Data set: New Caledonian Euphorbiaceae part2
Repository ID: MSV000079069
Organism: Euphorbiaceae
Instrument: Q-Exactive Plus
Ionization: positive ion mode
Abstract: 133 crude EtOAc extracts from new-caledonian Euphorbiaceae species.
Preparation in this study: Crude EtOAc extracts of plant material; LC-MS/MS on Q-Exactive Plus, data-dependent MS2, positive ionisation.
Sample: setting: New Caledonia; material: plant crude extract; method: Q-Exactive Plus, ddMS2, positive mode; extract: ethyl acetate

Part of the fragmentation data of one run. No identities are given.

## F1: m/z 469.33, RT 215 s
95.0862	185
119.0860	294
133.1016	222
145.1016	186
149.1329	999
175.1486	173
187.1487	227
191.1435	264
205.1592	246
233.1542	453

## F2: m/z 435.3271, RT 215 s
81.0711	524
95.0867	966
107.0868	452
119.0867	394
121.1024	552
133.1023	635
135.0816	999
145.1025	484
149.0972	694
435.3288	459

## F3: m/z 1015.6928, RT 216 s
511.3441	231
512.3479	36
527.3390	999
528.3423	164

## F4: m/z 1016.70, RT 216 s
511.3429	223
512.3460	114
527.3377	999
528.3409	477
529.3434	48

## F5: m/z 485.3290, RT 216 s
81.0709	857
95.0864	794
107.0862	694
131.0862	999
133.1020	898
145.1020	702
157.1018	621
159.1174	712
173.1334	652
185.1336	761

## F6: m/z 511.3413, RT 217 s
63.9070	143
125.9620	8
385.9094	7
511.3425	999

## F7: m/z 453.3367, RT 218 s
81.0705	748
95.0860	939
107.0859	906
121.1015	845
133.1015	963
135.0806	999
145.1014	919
147.1170	879
159.1170	959
173.1328	834

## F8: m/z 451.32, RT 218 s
95.0861	235
119.0859	231
133.1014	271
135.0807	999
145.1014	395
149.0963	229
157.1013	243
159.1171	360
175.1120	379
203.1434	289

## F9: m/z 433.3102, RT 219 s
135.0805	666
145.1012	473
157.1012	655
159.1168	699
171.1167	541
175.1117	404
197.1324	999
199.1480	521
215.1429	455
217.1585	431

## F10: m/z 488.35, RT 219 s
81.0704	824
95.0859	637
107.0858	623
109.1014	641
119.0857	559
121.1013	999
133.1012	927
145.1011	586
147.1167	559
159.1168	736

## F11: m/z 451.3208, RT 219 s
95.0860	194
119.0858	222
133.1013	216
135.0806	999
145.1013	344
149.0961	226
157.1012	257
159.1169	332
175.1118	367
203.1431	274

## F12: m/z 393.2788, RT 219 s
105.0702	309
131.0857	355
133.1013	318
135.0806	999
145.1012	749
147.1169	516
157.1012	624
159.1168	351
171.1169	317
175.1119	435

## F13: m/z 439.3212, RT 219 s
95.0860	444
107.0859	325
109.1016	275
121.1015	280
135.0806	999
149.0962	276
161.0962	661
175.1119	265
201.1275	334
203.1432	712

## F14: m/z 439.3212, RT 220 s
95.0861	451
107.0860	316
109.1016	308
135.0807	999
149.0963	270
161.0964	689
175.1121	280
201.1277	342
203.1434	719
219.1381	293

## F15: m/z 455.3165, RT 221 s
119.0861	351
121.1015	347
133.1015	339
145.1015	502
147.1171	285
149.0964	385
159.1171	445
173.1329	278
185.1332	294
203.1434	999

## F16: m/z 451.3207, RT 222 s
95.0859	279
119.0856	275
133.1014	339
135.0805	999
145.1011	357
157.1013	343
159.1169	533
161.0960	346
173.1325	293
175.1115	379

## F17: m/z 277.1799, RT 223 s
97.0652	214
109.0651	541
121.1014	658
123.0806	999
139.1117	293
167.1065	155
173.1325	193
213.1637	454
231.1742	910
277.1796	329

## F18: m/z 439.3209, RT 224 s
81.0704	773
95.0860	999
107.0858	863
109.1014	787
121.1013	823
133.1012	645
135.0805	893
147.1169	675
159.1169	659
203.1429	634

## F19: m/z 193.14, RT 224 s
72.0450	40
100.0761	73
119.0494	999
120.0526	164
193.1418	120

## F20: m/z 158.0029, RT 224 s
55.9351	231
78.9976	195
97.0080	257
106.9923	999
115.9643	126
117.9597	82
125.0027	866
128.9509	280
135.9454	150
146.9613	70

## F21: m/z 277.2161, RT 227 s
105.0701	87
109.1014	188
121.1013	804
123.1169	148
131.0856	87
137.0960	355
151.1117	999
201.1638	96
259.2054	123
277.2157	144

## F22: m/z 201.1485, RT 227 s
57.0342	258
57.0706	999
67.0548	84
89.0601	132
103.0757	56
109.1014	112
127.1118	191
145.1015	33
145.1222	101
201.1490	145

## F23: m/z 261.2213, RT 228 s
81.0704	499
95.0859	631
107.0858	450
109.1014	999
111.0807	536
123.0806	430
133.1012	528
135.1168	493
243.2105	799
261.2210	552

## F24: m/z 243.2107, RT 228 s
81.0703	224
95.0859	459
119.0857	557
121.1013	206
133.1011	207
147.1167	298
159.1167	271
173.1323	245
187.1480	339
243.2105	999

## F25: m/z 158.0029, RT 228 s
55.9351	223
78.9975	188
97.0079	264
106.9922	999
115.9642	122
117.9597	77
125.0026	880
128.9508	296
135.9453	128
146.9612	67

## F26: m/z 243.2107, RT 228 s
81.0703	304
95.0859	574
119.0856	649
121.1013	252
133.1011	252
147.1167	364
159.1167	342
173.1324	306
187.1480	403
243.2105	999

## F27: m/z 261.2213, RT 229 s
81.0704	480
95.0859	552
107.0859	402
109.1015	999
111.0807	577
123.0806	438
133.1013	434
135.1169	431
243.2108	566
261.2212	445

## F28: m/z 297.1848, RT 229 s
93.0703	110
131.0856	101
145.1012	999
195.1168	267
209.1325	149
236.1558	358
237.1625	130
251.1792	392
282.1612	356
297.1847	484

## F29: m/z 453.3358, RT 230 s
95.0859	564
107.0858	521
119.0857	520
121.1013	509
133.1012	549
145.1011	820
147.1168	514
159.1167	999
161.1323	496
171.1168	520

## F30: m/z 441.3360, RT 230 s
95.0859	460
107.0858	306
109.1013	364
119.0856	296
121.1013	314
159.1167	294
161.0959	617
201.1274	289
203.1429	999
219.1376	562

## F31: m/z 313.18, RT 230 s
56.9655	45
145.0649	57
157.1012	91
159.0804	999
160.0838	57
185.0960	254
211.1114	48
252.1509	81
267.1743	113
313.1794	452

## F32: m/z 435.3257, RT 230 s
95.0858	292
107.0859	333
119.0857	294
121.1013	310
145.1011	521
157.1011	677
159.1168	999
171.1168	563
173.1324	350
197.1325	343

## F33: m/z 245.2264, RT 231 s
81.0704	425
95.0859	507
97.1015	433
107.0858	413
109.1014	377
135.1168	593
149.1324	999
163.1480	794
189.1637	400
245.2262	568

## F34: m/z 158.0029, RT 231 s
55.9351	217
78.9975	192
97.0080	253
106.9922	999
115.9643	125
117.9597	81
125.0026	850
128.9508	275
135.9453	140
146.9612	65

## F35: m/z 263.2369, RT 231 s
81.0704	814
95.0859	999
107.0858	387
109.1014	688
121.1013	471
123.1170	571
135.1168	592
149.1324	740
163.1479	512
245.2261	469

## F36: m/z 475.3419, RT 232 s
95.0859	565
107.0859	556
133.1013	579
135.1169	599
145.1012	947
147.1169	684
159.1168	631
173.1325	626
185.1327	581
201.1274	999

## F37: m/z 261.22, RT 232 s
81.0704	388
95.0859	583
109.1015	345
111.0807	504
123.0806	485
173.1324	370
187.1481	426
189.1637	494
243.2107	999
261.2211	580

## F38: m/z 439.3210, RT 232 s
95.0859	673
107.0859	653
119.0857	589
121.1014	655
133.1013	965
135.1169	689
145.1012	871
147.1168	799
159.1168	583
201.1274	999

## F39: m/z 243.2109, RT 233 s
81.0704	286
95.0860	386
121.1014	296
135.1170	303
149.1326	427
159.1169	289
163.1482	307
173.1326	577
187.1482	542
243.2108	999

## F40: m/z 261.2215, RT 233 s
81.0705	513
95.0860	756
107.0859	458
109.1016	479
111.0808	668
123.0807	659
189.1640	559
243.2109	999
244.2143	471
261.2214	559

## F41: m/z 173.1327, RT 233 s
81.0705	24
105.0704	38
117.0703	41
119.0859	38
131.0858	874
132.0891	54
144.0938	42
145.1015	181
158.1093	81
173.1328	999

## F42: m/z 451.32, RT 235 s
107.0859	528
119.0858	999
133.1013	502
145.1013	752
147.1169	564
161.1325	470
175.1482	510
187.1482	497
201.1639	604
203.1432	531

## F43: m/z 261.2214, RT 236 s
95.0860	681
109.1016	452
111.0808	568
121.1014	410
123.0806	513
173.1326	441
187.1483	440
189.1638	511
243.2109	999
261.2212	630

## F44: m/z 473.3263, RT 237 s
81.0704	427
95.0859	478
107.0858	400
119.0857	469
121.1012	528
133.1012	533
145.1012	429
147.1168	527
159.1168	999
173.1325	496

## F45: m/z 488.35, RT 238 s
81.0704	999
95.0860	643
107.0858	406
121.1014	669
133.1013	685
135.1169	398
145.1011	424
147.1168	433
159.1169	444
173.1326	447

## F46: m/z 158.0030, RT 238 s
55.9351	192
78.9976	186
97.0080	227
102.0917	98
106.9923	999
115.9643	135
117.9597	98
125.0027	771
128.9509	274
135.9454	128

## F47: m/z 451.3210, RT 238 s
95.0860	738
107.0859	747
119.0858	726
121.1013	715
133.1013	780
135.0805	999
137.0961	656
159.1169	733
173.1325	670
185.1326	628

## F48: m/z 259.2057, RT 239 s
95.0859	301
109.1015	213
119.0857	198
121.1014	306
123.1170	220
145.1012	261
171.1168	365
185.1325	317
241.1950	697
259.2056	999

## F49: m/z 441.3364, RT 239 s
95.0860	882
107.0859	999
121.1013	839
133.1013	702
135.1169	835
147.1169	819
149.1325	861
161.1326	825
175.1483	745
187.1479	699

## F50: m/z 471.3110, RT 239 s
107.0858	605
133.1013	635
145.1012	599
159.1169	999
161.0960	469
173.1325	858
175.1117	572
185.1324	580
187.1483	618
211.1481	519

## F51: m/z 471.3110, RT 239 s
107.0858	513
133.1012	519
145.1011	564
147.1167	472
159.1168	999
173.1324	766
175.1117	542
185.1323	540
187.1481	577
211.1479	491

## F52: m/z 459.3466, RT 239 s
95.0859	999
107.0858	709
121.1013	795
133.1010	541
135.1169	513
147.1167	584
149.1323	772
161.1324	808
175.1480	592
203.1432	533

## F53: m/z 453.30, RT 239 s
95.0859	550
135.0804	531
145.1012	999
147.1168	617
159.1168	667
161.0960	521
173.1325	478
185.1326	691
187.1482	494
203.1430	496

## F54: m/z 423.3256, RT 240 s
95.0859	901
107.0858	781
121.1013	969
135.1167	999
147.1167	815
149.1324	805
159.1166	843
173.1323	810
175.1481	780
201.1638	759

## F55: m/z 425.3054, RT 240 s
95.0859	419
121.1013	404
133.1013	482
137.0961	999
145.1013	557
149.0962	685
159.1168	472
173.1327	401
185.1325	519
203.1432	569

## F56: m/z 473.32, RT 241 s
81.0703	583
107.0859	760
119.0857	547
121.1013	561
133.1012	706
145.1011	572
147.1169	544
159.1169	999
160.1199	592
173.1325	678

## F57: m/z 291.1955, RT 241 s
79.0547	442
81.0704	703
93.0703	496
107.0859	487
109.0650	524
119.0857	831
131.0858	481
135.0804	999
145.1013	496
147.0803	634

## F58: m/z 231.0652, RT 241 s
129.0699	999
130.0732	80
143.0491	113
157.0647	592
158.0682	60
173.0597	495
185.0596	272
187.0753	262
213.0545	70
231.0650	71

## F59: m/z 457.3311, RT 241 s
95.0858	764
107.0857	717
119.0856	837
121.1014	771
133.1013	676
135.1168	657
145.1010	999
147.1170	644
159.1167	759
161.1327	643

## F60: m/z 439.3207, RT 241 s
95.0859	999
107.0857	859
109.1015	671
119.0857	865
121.1013	905
133.1013	894
145.1012	961
147.1167	841
159.1169	837
173.1325	771

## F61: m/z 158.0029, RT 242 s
55.9351	191
78.9976	199
97.0080	242
102.0918	77
106.9923	999
115.9643	140
117.9597	85
125.0027	778
128.9509	249
135.9454	119

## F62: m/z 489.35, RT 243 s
95.0859	999
119.0857	692
133.1012	819
145.1012	748
147.1170	602
159.1169	916
161.1329	606
173.1328	660
187.1486	720
203.1432	591

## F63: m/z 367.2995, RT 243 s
81.0704	340
95.0859	339
107.0858	392
121.1014	334
133.1012	424
135.1169	999
147.1168	441
149.1325	534
161.1325	720
175.1481	355

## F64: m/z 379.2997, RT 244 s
95.0860	200
107.0859	201
117.0701	310
121.1014	197
123.0806	211
131.0857	349
133.1013	210
145.1013	999
159.1168	304
161.1325	208

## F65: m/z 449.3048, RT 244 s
119.0857	702
145.1011	618
157.1011	423
159.1167	999
161.1324	551
185.1324	450
189.1273	440
199.1480	688
203.1430	500
449.3050	511

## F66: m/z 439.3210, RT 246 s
95.0859	783
119.0857	663
121.1014	693
133.1013	985
147.1168	788
149.0961	921
159.1168	780
173.1325	701
199.1481	763
203.1430	999

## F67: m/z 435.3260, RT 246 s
81.0704	580
95.0860	593
105.0702	928
107.0859	575
121.1013	681
133.1012	686
135.0805	999
149.0962	675
159.1168	610
435.3263	585

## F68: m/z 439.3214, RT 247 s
81.0705	692
133.1014	881
145.1013	784
147.1170	720
149.0963	865
159.1171	777
173.1327	678
185.1327	738
199.1483	716
203.1432	999

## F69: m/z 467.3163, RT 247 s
107.0859	388
119.0857	719
133.1012	435
145.1012	435
149.1326	477
159.1170	556
173.1324	451
187.1482	550
205.1590	469
233.1537	999

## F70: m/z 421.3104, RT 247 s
133.1013	546
135.0805	484
145.1012	426
149.0961	574
159.1169	421
171.1169	643
185.1326	488
199.1482	485
213.1638	999
421.3101	827

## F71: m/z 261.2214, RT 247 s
81.0706	320
95.0861	460
109.1017	384
111.0809	389
123.0808	467
173.1328	309
187.1484	333
189.1641	369
243.2111	999
261.2216	603

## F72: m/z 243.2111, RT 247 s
95.0861	261
119.0860	239
121.1016	179
135.1172	181
145.1015	225
147.1171	205
159.1172	274
173.1328	492
187.1485	461
243.2112	999

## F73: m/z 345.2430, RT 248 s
81.0706	448
95.0861	999
147.1171	165
185.1327	173
189.1278	360
197.1330	175
226.2168	240
241.2359	219
267.2112	190
279.2106	215

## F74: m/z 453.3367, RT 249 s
95.0861	539
119.0858	351
121.1016	357
133.1014	574
135.0807	366
145.1015	361
159.1170	398
201.1642	362
217.1590	999
453.3372	966

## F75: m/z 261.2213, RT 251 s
81.0704	378
95.0860	535
109.1015	399
111.0807	371
123.0807	447
147.1167	347
187.1480	342
189.1639	355
243.2107	999
261.2213	659

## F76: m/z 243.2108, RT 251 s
95.0859	261
119.0857	235
121.1014	180
131.0856	180
145.1012	253
147.1169	190
159.1168	294
173.1325	514
187.1481	404
243.2107	999

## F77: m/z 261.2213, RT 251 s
81.0704	523
95.0859	694
109.1015	541
123.0806	533
147.1168	444
187.1481	430
189.1638	418
243.2107	999
244.2140	419
261.2213	624

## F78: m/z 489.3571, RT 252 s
95.0859	794
119.0858	787
121.1013	752
133.1012	770
135.1169	749
145.1011	758
147.1169	999
159.1166	868
173.1327	839
175.1482	862

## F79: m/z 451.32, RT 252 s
107.0858	870
121.1014	999
133.1012	946
137.0962	937
147.1168	621
149.0960	700
159.1170	719
161.1324	661
173.1325	753
187.1481	590

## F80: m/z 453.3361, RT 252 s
95.0859	673
119.0857	677
121.1014	799
133.1013	999
137.0961	669
145.1010	707
147.1168	817
149.0960	782
159.1168	771
173.1324	663

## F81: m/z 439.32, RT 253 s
95.0859	650
107.0859	595
121.1013	784
133.1012	760
135.0805	999
135.1168	618
145.1012	655
147.1168	639
159.1169	616
185.1323	591

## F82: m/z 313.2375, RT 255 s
67.0550	582
69.0706	625
81.0705	735
93.0703	814
95.0860	723
97.1017	463
107.0860	427
109.1016	537
121.1015	999
137.0962	745

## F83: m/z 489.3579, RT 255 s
81.0704	499
95.0859	530
121.1013	999
133.1013	722
135.1169	515
145.1011	472
159.1166	472
173.1326	518
175.1480	473
187.1482	463

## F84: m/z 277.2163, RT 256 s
67.0549	553
79.0548	483
81.0704	784
93.0703	863
95.0860	648
107.0859	686
109.1015	403
121.1014	999
135.1169	953
277.2161	453

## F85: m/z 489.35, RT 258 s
81.0703	665
95.0860	999
107.0859	958
109.1015	927
121.1014	921
133.1015	738
147.1169	780
159.1170	792
173.1324	775
187.1484	736

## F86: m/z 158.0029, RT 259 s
55.9352	174
74.9381	71
78.9976	196
97.0080	266
106.9923	999
115.9644	193
117.9597	126
125.0027	877
128.9509	222
135.9454	104

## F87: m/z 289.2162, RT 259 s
95.0859	518
107.0858	336
109.1015	406
121.1014	588
133.1012	245
135.1169	690
149.1325	278
187.1480	250
243.2107	999
289.2158	251

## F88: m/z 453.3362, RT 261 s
95.0860	789
107.0860	774
121.1012	720
133.1011	884
135.0807	836
145.1012	758
147.1167	782
149.0961	738
159.1168	999
173.1325	823

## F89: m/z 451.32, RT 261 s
107.0858	751
119.0858	729
121.1015	796
133.1013	741
135.0805	678
145.1013	811
147.1169	693
149.0962	838
159.1169	999
173.1323	779

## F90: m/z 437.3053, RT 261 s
95.0859	894
107.0858	767
119.0857	652
121.1012	660
133.1012	812
135.0804	999
145.1013	907
157.1012	614
159.1167	842
173.1326	653

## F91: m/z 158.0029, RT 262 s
55.9351	168
74.9381	59
78.9975	192
97.0080	276
106.9922	999
115.9643	155
117.9596	108
125.0026	858
128.9508	218
135.9454	109

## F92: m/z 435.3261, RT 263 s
95.0859	573
107.0859	583
119.0857	479
121.1013	539
133.1013	485
145.1012	708
157.1012	769
159.1169	999
173.1325	582
199.1481	508

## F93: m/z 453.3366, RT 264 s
95.0860	294
107.0859	273
121.1014	284
133.1013	290
135.1170	237
145.1014	267
159.1169	999
161.1325	275
173.1325	261
199.1482	235

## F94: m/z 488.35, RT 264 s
95.0860	616
109.1015	829
119.0858	569
121.1014	700
133.1013	668
145.1012	650
147.1169	619
159.1169	999
173.1325	678
187.1483	714

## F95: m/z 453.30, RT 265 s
95.0861	323
107.0860	286
119.0859	254
121.1016	288
133.1017	309
145.1014	309
159.1171	999
173.1326	294
187.1483	252
199.1483	238

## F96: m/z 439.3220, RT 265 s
95.0861	894
107.0862	683
121.1016	797
133.1016	999
135.0809	644
135.1171	633
145.1013	726
147.1171	683
159.1172	698
173.1327	816

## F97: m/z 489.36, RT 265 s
81.0708	503
95.0863	703
107.0861	515
109.1018	511
119.0861	574
121.1018	670
133.1016	670
159.1172	614
173.1329	548
191.1437	999

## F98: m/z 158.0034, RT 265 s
55.9353	158
74.9383	65
78.9978	192
97.0083	262
106.9926	999
115.9647	174
117.9600	113
125.0030	850
128.9512	211
135.9458	100

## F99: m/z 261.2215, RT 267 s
81.0704	270
95.0860	999
105.0703	208
107.0860	336
119.0858	224
121.1014	259
133.1013	213
147.1169	260
243.2110	282
261.2209	610

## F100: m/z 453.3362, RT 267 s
95.0859	722
107.0858	548
109.1014	549
119.0858	500
121.1013	596
133.1012	571
145.1012	520
159.1168	999
161.1324	512
173.1324	539

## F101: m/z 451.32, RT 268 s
95.0860	490
107.0857	472
119.0859	468
121.1014	600
133.1012	500
135.0806	999
137.0961	626
145.1012	490
159.1169	566
173.1325	495

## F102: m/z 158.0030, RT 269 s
55.9351	164
74.9381	79
78.9975	189
97.0080	269
106.9923	999
115.9643	189
117.9597	131
125.0027	899
128.9509	210
135.9453	103

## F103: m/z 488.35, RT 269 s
81.0704	999
95.0860	867
107.0859	585
119.0858	570
121.1013	900
133.1012	825
135.1168	483
147.1168	643
159.1168	568
173.1324	671

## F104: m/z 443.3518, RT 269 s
95.0859	873
107.0858	533
109.1015	999
121.1013	517
133.1013	971
135.1171	541
159.1164	479
187.1484	483
191.1066	536
201.1640	510

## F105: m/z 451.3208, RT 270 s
81.0704	544
95.0859	570
107.0858	521
119.0857	480
121.1013	563
133.1012	691
135.0805	999
145.1011	438
147.1168	471
159.1168	610

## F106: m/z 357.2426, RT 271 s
81.0704	999
93.0702	290
95.0859	518
107.0858	225
121.1015	259
131.0856	222
133.1012	211
157.1013	194
171.1168	202
253.1948	260

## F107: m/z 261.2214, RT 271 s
81.0704	637
95.0860	751
107.0859	418
109.1015	436
135.1170	408
147.1170	585
149.1326	999
161.1326	484
243.2109	766
261.2214	555

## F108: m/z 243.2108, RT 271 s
81.0704	198
95.0860	369
109.1015	190
133.1013	245
135.1169	203
147.1169	374
161.1325	341
173.1326	248
187.1482	348
243.2108	999

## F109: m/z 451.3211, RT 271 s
64.0854	611
81.0704	637
95.0860	642
119.0859	531
121.1015	616
133.1012	704
135.0807	999
145.1012	543
149.0962	611
159.1170	580

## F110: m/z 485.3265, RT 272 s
107.0858	769
119.0857	454
133.1012	547
145.1012	453
147.1168	492
159.1168	999
173.1325	690
185.1323	484
187.1481	672
215.1431	482

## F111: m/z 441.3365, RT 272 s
95.0859	636
121.1014	665
133.1012	662
135.1170	683
145.1012	543
147.1169	543
159.1168	782
161.1325	587
173.1325	999
187.1481	594

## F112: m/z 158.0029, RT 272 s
55.9351	154
74.9381	74
78.9976	205
97.0080	274
106.9923	999
115.9644	209
117.9598	138
125.0027	916
128.9509	205
135.9454	98

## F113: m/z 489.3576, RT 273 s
81.0705	582
95.0860	878
107.0858	999
109.1017	580
119.0859	499
121.1012	670
133.1012	635
147.1169	571
159.1171	500
471.3495	637

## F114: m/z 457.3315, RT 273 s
81.0704	353
107.0859	313
121.1014	289
133.1013	364
135.0805	999
145.1013	578
147.1168	371
159.1169	454
173.1325	312
203.1431	354

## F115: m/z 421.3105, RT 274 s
81.0704	299
95.0860	237
119.0858	232
133.1013	309
135.0806	999
145.1012	534
147.1169	280
159.1169	378
185.1326	229
201.1274	308

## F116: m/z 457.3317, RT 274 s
81.0705	408
95.0860	301
107.0859	340
121.1015	325
133.1013	375
135.0805	999
145.1012	550
147.1168	376
159.1169	479
203.1434	349

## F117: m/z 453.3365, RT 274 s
95.0860	832
107.0859	919
109.1015	731
119.0857	669
121.1015	999
133.1013	909
135.0806	686
147.1168	736
159.1169	870
161.1326	747

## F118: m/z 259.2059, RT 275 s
81.0705	359
97.1017	295
109.0651	364
109.1015	309
119.0859	253
145.1013	455
185.1327	350
199.1487	252
241.1952	999
259.2056	447
